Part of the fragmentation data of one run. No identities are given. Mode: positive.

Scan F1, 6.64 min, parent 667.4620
m/z 110.0443 : 49; 215.0952 : 100; 265.1089 : 95; 349.2710 : 49; 396.1411 : 51; 401.1029 : 60; 510.2994 : 71; 573.4682 : 55; 586.2252 : 66; 640.8322 : 96

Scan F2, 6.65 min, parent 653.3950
m/z 121.0637 : 17; 178.0851 : 43; 319.1088 : 16; 325.1102 : 100; 351.0884 : 99; 352.0942 : 37; 408.1889 : 20; 476.2079 : 89; 477.2115 : 28; 635.3928 : 14

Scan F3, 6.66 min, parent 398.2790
m/z 99.0392 : 63; 100.0559 : 76; 105.0727 : 91; 112.1120 : 61; 196.1700 : 82; 207.0768 : 100; 213.1354 : 66; 255.1734 : 69; 317.2059 : 67; 335.1382 : 66

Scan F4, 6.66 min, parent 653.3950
m/z 72.0825 : 21; 178.0823 : 38; 178.0912 : 36; 325.0997 : 37; 325.1113 : 100; 351.0866 : 76; 469.3480 : 23; 476.2021 : 62; 477.2138 : 53; 481.1463 : 21

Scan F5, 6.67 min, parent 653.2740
m/z 178.0899 : 44; 325.1058 : 84; 351.0849 : 100; 351.0973 : 62; 352.0844 : 37; 476.2055 : 51; 476.2232 : 31; 493.7660 : 30; 502.1939 : 62; 612.1401 : 28

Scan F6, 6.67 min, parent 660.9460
m/z 123.0854 : 75; 171.0695 : 62; 240.0996 : 65; 255.1648 : 75; 548.2811 : 73; 561.2147 : 91; 562.9876 : 65; 619.7709 : 78; 643.2112 : 100; 644.3170 : 75

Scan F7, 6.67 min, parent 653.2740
m/z 95.0912 : 47; 178.0902 : 77; 325.1037 : 68; 325.1156 : 41; 351.0860 : 50; 399.0943 : 35; 476.2039 : 100; 476.2210 : 83; 605.4276 : 45; 644.9545 : 41

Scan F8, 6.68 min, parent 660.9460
m/z 59.0525 : 3; 149.0274 : 3; 199.0849 : 3; 363.2269 : 2; 389.0831 : 4; 440.3397 : 5; 489.7007 : 2; 579.2193 : 2; 654.0245 : 5; 660.9532 : 100

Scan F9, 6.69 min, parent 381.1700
m/z 81.0710 : 51; 97.0636 : 66; 141.0726 : 52; 152.0222 : 55; 196.0924 : 63; 217.0665 : 91; 263.0747 : 100; 341.1792 : 80; 363.1501 : 60; 363.2538 : 62

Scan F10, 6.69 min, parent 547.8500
m/z 133.0833 : 46; 182.1894 : 36; 199.0680 : 38; 207.0670 : 45; 301.1382 : 35; 340.2486 : 100; 375.2509 : 58; 401.0012 : 41; 466.2441 : 37; 518.2054 : 51

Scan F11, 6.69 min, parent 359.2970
m/z 100.1087 : 4; 160.0528 : 5; 188.0679 : 4; 209.1720 : 4; 239.1477 : 4; 240.2333 : 100; 241.2342 : 16; 260.1965 : 4; 261.0709 : 5; 318.1769 : 4

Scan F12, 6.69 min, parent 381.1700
m/z 105.0392 : 81; 121.0661 : 81; 149.0263 : 100; 158.1085 : 74; 161.9896 : 90; 194.1116 : 88; 208.2099 : 79; 241.0207 : 93; 279.1911 : 66; 364.2917 : 79

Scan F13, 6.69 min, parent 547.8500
m/z 162.0630 : 78; 212.1515 : 44; 282.9878 : 72; 324.2444 : 54; 413.6819 : 59; 414.1415 : 51; 419.2100 : 55; 503.2673 : 100; 531.2690 : 55; 539.2711 : 48

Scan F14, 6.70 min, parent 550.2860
m/z 100.0908 : 100; 157.0945 : 58; 163.1284 : 60; 226.1906 : 56; 284.1459 : 63; 389.1105 : 55; 393.3020 : 61; 430.3533 : 61; 493.8580 : 84; 511.1284 : 56

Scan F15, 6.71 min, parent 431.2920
m/z 115.0944 : 50; 149.0207 : 99; 163.0480 : 68; 166.1581 : 51; 175.1124 : 50; 176.2040 : 50; 301.2579 : 64; 315.2123 : 100; 343.2295 : 85; 431.2949 : 85

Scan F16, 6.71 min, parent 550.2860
m/z 149.0347 : 95; 207.0667 : 67; 268.2139 : 99; 269.1060 : 90; 386.3376 : 84; 430.2342 : 76; 504.2574 : 74; 507.2834 : 84; 533.1552 : 97; 550.2852 : 100

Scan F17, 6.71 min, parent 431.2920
m/z 138.1343 : 61; 149.0286 : 76; 164.9772 : 44; 176.9262 : 58; 207.0689 : 70; 211.1081 : 40; 224.1798 : 100; 305.0722 : 79; 323.7161 : 60; 413.2035 : 42

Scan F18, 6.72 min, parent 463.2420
m/z 67.0576 : 51; 114.0905 : 100; 278.1836 : 58; 341.0072 : 87; 360.1938 : 45; 379.1337 : 58; 387.3368 : 100; 423.0990 : 51; 426.3607 : 45; 439.3625 : 48

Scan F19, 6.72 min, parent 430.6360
m/z 96.0792 : 20; 114.0911 : 41; 149.0212 : 100; 149.0313 : 54; 207.0664 : 66; 277.0992 : 18; 298.0620 : 18; 298.1519 : 30; 349.1347 : 19; 413.2583 : 49

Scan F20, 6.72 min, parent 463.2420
m/z 99.1015 : 58; 114.0957 : 58; 171.0076 : 63; 175.0506 : 67; 196.1696 : 63; 207.0644 : 78; 226.1922 : 100; 296.2367 : 54; 346.1671 : 68; 423.0811 : 86

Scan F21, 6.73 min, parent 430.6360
m/z 114.0942 : 13; 149.0223 : 100; 149.0326 : 41; 207.0620 : 31; 207.0722 : 18; 297.0373 : 18; 373.2527 : 12; 381.8103 : 14; 413.2503 : 26; 419.7726 : 13

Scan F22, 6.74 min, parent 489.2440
m/z 135.0715 : 90; 236.9416 : 79; 247.1325 : 74; 249.0734 : 73; 287.1230 : 85; 370.0822 : 100; 407.1151 : 74; 407.1995 : 79; 408.1154 : 98; 408.2840 : 92

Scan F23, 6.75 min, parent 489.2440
m/z 86.1014 : 88; 149.0285 : 100; 221.1572 : 65; 265.0990 : 40; 284.1219 : 80; 367.1494 : 40; 460.2420 : 46; 471.3193 : 41; 472.3436 : 67; 480.2531 : 59

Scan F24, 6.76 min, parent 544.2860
m/z 99.0464 : 23; 109.1066 : 25; 287.1841 : 44; 323.1498 : 30; 324.7723 : 27; 390.8212 : 29; 462.2268 : 100; 462.2430 : 80; 463.2377 : 35; 530.9271 : 27

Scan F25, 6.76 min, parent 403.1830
m/z 83.0857 : 64; 96.0830 : 97; 207.0674 : 55; 224.1134 : 52; 241.1482 : 89; 245.1276 : 59; 276.1589 : 51; 288.1979 : 75; 322.2108 : 82; 339.0970 : 100

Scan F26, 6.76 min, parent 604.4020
m/z 149.0247 : 43; 207.0656 : 100; 265.1077 : 40; 287.1701 : 13; 390.1324 : 17; 420.2299 : 11; 457.1610 : 7; 555.2916 : 11; 570.2977 : 7; 587.2909 : 13

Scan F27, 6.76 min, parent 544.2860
m/z 113.1158 : 22; 149.0324 : 29; 254.1437 : 20; 442.8103 : 31; 446.2683 : 26; 462.2250 : 100; 462.2487 : 33; 463.2263 : 35; 474.4021 : 28; 527.3156 : 26

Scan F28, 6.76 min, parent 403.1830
m/z 129.0723 : 29; 141.0927 : 29; 163.0481 : 35; 163.0782 : 27; 222.1675 : 100; 280.1317 : 28; 361.1984 : 28; 362.2674 : 30; 363.0494 : 61; 363.1778 : 74

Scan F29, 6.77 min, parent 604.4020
m/z 149.0222 : 12; 157.0578 : 13; 207.0658 : 100; 265.1100 : 35; 266.1111 : 8; 277.0678 : 9; 321.1839 : 9; 375.2056 : 11; 381.1266 : 9; 563.9380 : 16

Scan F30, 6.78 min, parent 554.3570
m/z 265.1047 : 73; 295.1570 : 38; 386.2005 : 49; 419.2143 : 42; 428.7245 : 71; 439.3344 : 93; 453.1016 : 36; 454.1252 : 60; 480.2213 : 41; 526.3121 : 100

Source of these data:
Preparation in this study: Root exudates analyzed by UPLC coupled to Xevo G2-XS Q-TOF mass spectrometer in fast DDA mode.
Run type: pooled QC
Study: CoverCrop RootExudates LCMS/MS DDA
